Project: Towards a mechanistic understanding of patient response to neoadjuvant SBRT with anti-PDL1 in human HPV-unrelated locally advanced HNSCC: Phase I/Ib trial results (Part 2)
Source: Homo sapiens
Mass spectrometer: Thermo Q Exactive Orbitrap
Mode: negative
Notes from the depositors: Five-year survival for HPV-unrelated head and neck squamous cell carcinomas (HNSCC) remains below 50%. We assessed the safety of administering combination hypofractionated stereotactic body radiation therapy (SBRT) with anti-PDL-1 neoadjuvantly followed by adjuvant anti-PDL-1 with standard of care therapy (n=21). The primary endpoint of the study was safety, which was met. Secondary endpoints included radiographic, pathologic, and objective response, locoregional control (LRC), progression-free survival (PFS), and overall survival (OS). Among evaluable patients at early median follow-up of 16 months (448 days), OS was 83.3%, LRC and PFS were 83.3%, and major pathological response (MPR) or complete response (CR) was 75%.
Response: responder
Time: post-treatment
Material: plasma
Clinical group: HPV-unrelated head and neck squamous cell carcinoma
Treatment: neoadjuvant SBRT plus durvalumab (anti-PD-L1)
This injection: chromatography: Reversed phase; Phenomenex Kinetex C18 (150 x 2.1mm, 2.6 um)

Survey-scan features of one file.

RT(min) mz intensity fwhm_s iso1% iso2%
0.77 506.873 3.6e4 3 - -
0.77 428.915 3.4e4 2 - -
0.77 414.899 3.1e4 2 - -
0.77 454.918 2.9e4 1 - -
0.77 289.956 2.9e4 3 - -
0.77 574.861 2.8e4 2 - -
0.77 396.971 2.5e4 2 - -
0.77 407.055 1.9e5 3 14 -
0.77 181.009 9.3e4 4 - -
0.77 421.071 8.3e4 3 - -
0.77 475.042 7.7e4 2 - -
0.77 489.058 4.1e4 2 - -
0.77 543.030 3.5e4 1 - -
0.77 197.081 3.0e4 1 - -
0.77 557.045 2.9e4 1 - -
0.77 435.086 2.6e4 1 - -
0.77 681.752 2.3e4 1 - -
0.78 127.039 1.7e5 2 - -
0.78 353.083 1.6e5 2 - -
0.78 81.033 1.4e5 2 - -
0.78 113.021 1.3e5 3 - -
0.78 87.044 1.0e5 4 - -
0.78 367.098 3.9e4 2 - -
0.78 648.994 3.1e4 1 - -
0.79 394.917 2.0e5 3 - -
0.79 225.074 2.0e5 2 - -
0.79 368.940 1.9e5 3 - -
0.79 462.905 1.5e5 2 - -
0.79 429.037 1.4e5 2 - -
0.79 115.919 1.4e5 4 - -
0.79 261.051 1.2e5 2 - -
0.79 476.921 1.0e5 3 - -
0.79 255.087 9.7e4 4 - -
0.79 530.892 9.7e4 2 - -
0.79 278.924 9.5e4 3 - -
0.79 229.019 8.4e4 1 - -
0.79 544.908 7.5e4 3 - -
0.79 254.926 6.8e4 4 - -
0.79 333.054 6.8e4 2 - -
0.79 185.081 6.3e4 3 - -
